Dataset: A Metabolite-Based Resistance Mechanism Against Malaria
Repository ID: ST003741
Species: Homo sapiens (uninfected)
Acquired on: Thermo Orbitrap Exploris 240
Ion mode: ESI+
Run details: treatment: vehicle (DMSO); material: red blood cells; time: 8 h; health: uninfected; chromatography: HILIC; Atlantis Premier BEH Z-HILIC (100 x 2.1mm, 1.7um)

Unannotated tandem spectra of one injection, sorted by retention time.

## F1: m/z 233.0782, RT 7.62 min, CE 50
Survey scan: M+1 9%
71.0609 72
102.5592 100
149.1923 84
213.1828 74

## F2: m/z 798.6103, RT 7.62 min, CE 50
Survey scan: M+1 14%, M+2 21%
122.9245 100
124.9231 56
206.8862 46
208.8843 47
290.8478 21
292.8441 27
306.2143 19
307.8733 21
338.8170 18
617.0796 20

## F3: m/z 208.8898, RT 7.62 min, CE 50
93.1037 7
122.9248 61
124.9224 100
191.1015 7

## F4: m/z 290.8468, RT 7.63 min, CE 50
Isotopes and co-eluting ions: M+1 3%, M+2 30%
122.9244 100

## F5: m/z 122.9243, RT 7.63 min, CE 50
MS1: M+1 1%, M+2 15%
49.0534 16
74.0607 17
94.9291 26
122.9247 100

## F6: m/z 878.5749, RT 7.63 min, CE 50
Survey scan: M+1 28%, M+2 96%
122.9244 100
206.8858 61
206.9091 5
290.8474 34
290.8847 4

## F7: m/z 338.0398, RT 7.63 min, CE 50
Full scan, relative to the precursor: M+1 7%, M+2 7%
99.0420 94
100.0312 100
113.8390 99
216.9038 100

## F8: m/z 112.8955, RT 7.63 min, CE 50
70.0654 68
96.0809 54
105.9993 31
112.8958 100

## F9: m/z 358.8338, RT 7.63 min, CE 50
100.8250 100
122.9244 94
134.8314 97

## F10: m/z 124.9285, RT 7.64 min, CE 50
40.9612 100

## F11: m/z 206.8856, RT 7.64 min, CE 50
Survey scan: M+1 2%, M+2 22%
122.9244 100

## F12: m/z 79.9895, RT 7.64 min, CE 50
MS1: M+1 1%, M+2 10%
49.5462 100
